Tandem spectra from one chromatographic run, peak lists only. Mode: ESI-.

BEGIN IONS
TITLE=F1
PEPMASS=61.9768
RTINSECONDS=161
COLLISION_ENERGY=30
61.987 100
END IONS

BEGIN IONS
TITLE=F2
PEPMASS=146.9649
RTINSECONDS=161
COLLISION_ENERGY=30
61.987 100
END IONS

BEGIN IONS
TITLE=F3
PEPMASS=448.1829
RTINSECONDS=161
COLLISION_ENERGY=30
61.987 100
END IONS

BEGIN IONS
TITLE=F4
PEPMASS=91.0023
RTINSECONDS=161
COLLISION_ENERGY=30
51.013 91
58.899 90
58.998 82
62.975 100
70.969 77
79.921 74
81.059 71
END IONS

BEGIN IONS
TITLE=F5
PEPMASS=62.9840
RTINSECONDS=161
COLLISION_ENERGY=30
62.984 100
62.991 30
END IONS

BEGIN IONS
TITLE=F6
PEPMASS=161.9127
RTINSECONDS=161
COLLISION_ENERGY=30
61.987 10
115.920 100
161.913 27
END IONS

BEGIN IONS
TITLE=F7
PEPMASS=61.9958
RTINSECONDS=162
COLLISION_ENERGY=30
61.987 100
END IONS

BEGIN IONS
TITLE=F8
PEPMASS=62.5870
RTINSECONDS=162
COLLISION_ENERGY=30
61.987 100
62.984 4
62.991 1
END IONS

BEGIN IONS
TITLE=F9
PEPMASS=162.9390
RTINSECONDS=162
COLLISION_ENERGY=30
61.987 100
116.920 14
END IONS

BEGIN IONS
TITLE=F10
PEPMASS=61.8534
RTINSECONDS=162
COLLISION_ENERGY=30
61.987 100
END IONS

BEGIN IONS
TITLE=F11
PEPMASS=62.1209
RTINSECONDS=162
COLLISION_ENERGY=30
61.987 100
END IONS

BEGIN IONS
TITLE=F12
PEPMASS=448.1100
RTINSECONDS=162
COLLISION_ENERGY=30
61.987 100
END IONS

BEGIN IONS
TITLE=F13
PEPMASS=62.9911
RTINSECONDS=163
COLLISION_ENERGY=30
62.984 100
62.991 29
END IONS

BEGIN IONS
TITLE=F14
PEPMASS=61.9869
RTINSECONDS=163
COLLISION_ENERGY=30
61.987 100
END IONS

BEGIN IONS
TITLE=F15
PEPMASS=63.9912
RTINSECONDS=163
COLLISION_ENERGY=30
63.991 100
END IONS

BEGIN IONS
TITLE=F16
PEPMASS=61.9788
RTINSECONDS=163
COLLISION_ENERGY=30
61.987 100
END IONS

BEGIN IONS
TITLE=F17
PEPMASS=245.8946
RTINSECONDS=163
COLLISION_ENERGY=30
61.987 100
63.991 2
199.901 44
245.895 46
END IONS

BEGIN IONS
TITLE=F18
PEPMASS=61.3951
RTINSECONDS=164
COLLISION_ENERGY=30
61.393 48
61.397 100
61.579 38
61.590 20
61.851 18
END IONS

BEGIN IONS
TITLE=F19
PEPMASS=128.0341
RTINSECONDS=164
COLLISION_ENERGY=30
60.297 2
94.423 2
128.034 100
END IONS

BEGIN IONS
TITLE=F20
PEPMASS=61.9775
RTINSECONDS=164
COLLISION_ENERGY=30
61.987 100
END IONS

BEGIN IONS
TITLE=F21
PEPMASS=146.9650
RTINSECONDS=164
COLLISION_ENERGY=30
61.987 100
END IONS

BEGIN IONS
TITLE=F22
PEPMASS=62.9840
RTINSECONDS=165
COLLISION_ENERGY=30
62.984 100
62.991 31
END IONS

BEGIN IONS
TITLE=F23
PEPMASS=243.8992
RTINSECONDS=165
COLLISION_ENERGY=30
61.987 100
151.913 3
197.906 41
243.899 39
END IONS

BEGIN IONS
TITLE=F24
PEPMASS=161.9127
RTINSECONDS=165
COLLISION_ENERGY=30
61.987 9
115.920 100
161.913 28
END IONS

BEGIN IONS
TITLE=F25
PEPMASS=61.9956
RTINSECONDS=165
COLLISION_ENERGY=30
61.987 100
END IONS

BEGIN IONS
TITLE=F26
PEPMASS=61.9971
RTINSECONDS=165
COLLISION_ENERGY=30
61.987 100
END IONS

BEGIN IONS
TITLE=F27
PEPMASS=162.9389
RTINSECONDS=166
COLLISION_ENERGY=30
61.987 100
116.920 13
END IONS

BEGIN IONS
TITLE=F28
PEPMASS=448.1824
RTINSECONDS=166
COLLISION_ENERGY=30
61.987 100
END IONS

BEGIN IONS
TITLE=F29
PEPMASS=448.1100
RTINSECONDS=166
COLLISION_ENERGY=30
61.987 100
END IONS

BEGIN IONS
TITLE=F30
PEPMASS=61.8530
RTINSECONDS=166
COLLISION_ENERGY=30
61.987 100
END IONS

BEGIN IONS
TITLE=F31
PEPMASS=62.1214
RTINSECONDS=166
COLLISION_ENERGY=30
61.987 100
END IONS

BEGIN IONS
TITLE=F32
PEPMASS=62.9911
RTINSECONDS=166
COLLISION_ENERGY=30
62.984 100
62.991 30
END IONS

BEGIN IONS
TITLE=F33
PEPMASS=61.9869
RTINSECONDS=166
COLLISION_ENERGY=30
61.987 100
END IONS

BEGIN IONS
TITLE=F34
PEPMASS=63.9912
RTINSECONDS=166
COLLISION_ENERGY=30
63.991 100
END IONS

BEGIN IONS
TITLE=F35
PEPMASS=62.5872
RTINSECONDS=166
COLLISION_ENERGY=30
61.987 100
62.984 3
62.991 1
END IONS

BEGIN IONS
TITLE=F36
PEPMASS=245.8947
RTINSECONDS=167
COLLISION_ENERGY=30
61.987 100
199.901 40
245.895 46
END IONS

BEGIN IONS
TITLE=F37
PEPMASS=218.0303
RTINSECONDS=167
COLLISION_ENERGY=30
151.849 100
171.765 84
END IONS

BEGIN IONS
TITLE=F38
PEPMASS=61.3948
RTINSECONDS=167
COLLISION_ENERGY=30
61.394 63
61.398 27
61.578 17
61.580 13
61.853 100
END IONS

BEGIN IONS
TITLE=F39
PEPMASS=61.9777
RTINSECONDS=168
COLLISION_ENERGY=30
61.987 100
END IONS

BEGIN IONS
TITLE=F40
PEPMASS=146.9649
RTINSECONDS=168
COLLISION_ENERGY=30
61.987 100
END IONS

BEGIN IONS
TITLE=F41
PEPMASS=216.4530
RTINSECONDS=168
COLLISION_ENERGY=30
51.032 26
78.912 24
85.028 45
85.061 22
105.093 24
111.008 45
124.890 32
157.822 24
188.895 100
END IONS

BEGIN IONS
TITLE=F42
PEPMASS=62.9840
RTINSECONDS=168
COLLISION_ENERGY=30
62.984 100
62.991 30
END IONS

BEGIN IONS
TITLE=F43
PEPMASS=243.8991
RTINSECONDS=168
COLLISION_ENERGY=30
61.987 100
151.913 2
197.906 46
243.899 43
END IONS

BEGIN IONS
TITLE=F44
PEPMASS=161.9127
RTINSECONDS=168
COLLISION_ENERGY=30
61.987 8
115.920 100
161.913 30
END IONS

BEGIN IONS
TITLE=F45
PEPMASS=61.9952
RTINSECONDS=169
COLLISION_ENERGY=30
61.987 100
END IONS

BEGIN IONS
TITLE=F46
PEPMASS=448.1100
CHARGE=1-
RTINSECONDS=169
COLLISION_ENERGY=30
61.987 100
END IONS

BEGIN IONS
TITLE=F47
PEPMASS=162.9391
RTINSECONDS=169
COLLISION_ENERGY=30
61.987 100
116.920 12
END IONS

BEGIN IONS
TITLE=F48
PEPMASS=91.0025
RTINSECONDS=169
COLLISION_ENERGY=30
80.142 100
END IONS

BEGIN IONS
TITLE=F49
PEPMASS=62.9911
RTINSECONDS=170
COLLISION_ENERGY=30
62.984 100
62.991 29
END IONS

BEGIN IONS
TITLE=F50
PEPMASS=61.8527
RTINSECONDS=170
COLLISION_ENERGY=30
61.987 100
END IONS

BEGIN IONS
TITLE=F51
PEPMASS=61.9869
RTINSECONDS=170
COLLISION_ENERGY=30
61.987 100
END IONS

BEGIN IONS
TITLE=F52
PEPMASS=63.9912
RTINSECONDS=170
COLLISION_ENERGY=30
63.991 100
END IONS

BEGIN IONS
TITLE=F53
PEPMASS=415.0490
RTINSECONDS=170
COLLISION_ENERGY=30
61.987 18
71.012 2
87.007 4
115.003 17
175.024 100
END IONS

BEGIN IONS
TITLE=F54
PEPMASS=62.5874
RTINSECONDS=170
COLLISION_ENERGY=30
61.987 100
62.984 4
62.991 1
END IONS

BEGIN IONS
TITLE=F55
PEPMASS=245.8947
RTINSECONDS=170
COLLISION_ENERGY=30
61.987 100
153.907 2
199.901 43
245.895 44
END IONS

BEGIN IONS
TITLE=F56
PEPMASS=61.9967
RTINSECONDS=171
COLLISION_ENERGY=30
61.987 100
END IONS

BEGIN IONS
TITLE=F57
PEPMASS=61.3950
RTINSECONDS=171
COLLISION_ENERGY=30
61.393 20
61.397 45
61.590 13
61.853 100
END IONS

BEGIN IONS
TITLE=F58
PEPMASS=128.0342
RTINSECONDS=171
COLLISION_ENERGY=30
51.412 2
68.084 1
117.522 2
128.034 100
END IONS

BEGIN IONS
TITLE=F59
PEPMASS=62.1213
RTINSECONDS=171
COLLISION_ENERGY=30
61.987 100
END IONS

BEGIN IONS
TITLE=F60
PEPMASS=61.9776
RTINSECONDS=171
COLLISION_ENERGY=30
61.987 100
END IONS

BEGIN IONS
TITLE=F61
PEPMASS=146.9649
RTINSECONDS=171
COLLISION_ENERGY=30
61.987 100
END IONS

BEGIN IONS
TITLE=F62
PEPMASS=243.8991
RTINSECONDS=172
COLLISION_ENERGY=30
61.987 100
151.913 2
197.906 44
243.899 44
END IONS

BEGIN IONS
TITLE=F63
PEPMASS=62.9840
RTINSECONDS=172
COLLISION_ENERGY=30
62.984 100
62.991 30
END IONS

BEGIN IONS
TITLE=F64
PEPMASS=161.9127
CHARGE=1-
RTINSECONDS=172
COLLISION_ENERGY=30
61.987 8
115.920 100
161.913 27
END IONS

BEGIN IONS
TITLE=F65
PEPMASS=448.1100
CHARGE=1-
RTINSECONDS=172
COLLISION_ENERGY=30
61.987 100
END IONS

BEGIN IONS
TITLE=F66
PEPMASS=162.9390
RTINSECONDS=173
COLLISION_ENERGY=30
61.987 100
116.920 12
END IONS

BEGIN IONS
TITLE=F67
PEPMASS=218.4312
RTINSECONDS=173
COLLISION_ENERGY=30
78.291 70
81.236 76
85.028 84
94.149 70
118.984 85
120.994 100
END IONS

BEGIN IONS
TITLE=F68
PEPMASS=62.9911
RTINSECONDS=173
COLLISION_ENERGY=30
62.984 100
62.991 30
END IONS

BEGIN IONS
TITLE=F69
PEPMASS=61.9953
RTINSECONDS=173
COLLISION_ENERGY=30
61.987 100
END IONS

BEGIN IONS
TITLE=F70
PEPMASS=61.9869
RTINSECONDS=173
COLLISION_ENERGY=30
61.987 100
END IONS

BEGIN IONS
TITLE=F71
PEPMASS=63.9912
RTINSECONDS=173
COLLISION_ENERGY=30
63.991 100
END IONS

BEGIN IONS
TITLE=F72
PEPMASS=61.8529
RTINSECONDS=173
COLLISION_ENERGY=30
61.987 100
END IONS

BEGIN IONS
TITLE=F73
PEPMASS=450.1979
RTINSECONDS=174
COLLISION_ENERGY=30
61.987 100
63.991 11
END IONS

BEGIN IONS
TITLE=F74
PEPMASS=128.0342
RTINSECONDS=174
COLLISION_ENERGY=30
63.299 1
82.029 2
128.034 100
END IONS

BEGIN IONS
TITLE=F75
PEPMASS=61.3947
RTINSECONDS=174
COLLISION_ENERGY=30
61.392 20
61.396 67
61.580 18
61.589 9
61.853 100
END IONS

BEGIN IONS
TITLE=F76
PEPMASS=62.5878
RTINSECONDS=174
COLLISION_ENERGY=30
61.987 100
62.984 3
62.991 1
END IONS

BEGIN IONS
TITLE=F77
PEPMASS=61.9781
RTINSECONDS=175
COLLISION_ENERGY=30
61.987 100
END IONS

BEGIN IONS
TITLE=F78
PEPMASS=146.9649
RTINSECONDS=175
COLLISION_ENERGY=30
61.987 100
END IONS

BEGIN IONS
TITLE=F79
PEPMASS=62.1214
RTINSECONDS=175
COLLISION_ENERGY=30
61.987 100
END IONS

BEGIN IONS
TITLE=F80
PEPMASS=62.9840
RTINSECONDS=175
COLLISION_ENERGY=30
62.984 100
62.991 30
END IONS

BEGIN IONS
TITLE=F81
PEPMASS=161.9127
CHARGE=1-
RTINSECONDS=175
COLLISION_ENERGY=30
61.987 10
115.920 100
161.913 28
END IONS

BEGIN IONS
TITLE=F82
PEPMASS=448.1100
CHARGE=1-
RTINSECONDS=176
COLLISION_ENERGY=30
61.987 100
END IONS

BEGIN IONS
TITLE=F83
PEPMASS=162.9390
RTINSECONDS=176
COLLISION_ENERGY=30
61.987 100
116.920 11
END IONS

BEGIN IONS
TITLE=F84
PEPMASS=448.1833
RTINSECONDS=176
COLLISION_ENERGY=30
61.987 100
END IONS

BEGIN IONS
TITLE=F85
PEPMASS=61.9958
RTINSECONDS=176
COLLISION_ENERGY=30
61.987 100
END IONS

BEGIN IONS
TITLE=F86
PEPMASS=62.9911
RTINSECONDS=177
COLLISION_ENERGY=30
62.984 100
62.991 30
END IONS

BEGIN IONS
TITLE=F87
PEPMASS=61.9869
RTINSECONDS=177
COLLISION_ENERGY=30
61.987 100
END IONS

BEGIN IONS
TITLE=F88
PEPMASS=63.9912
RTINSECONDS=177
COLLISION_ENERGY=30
63.991 100
END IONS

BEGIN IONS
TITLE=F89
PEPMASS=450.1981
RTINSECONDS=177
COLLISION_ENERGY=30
61.987 100
63.991 9
END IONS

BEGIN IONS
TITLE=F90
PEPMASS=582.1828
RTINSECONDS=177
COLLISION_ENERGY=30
61.987 100
END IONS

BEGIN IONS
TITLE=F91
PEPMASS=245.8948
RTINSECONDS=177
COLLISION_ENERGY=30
61.987 100
199.901 40
245.895 39
END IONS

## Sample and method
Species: Arabidopsis thaliana
Mass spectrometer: Thermo Q Exactive HF hybrid Orbitrap
Sample: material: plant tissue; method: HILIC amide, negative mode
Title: Arabidopsis Nit1 knockout metabolomics
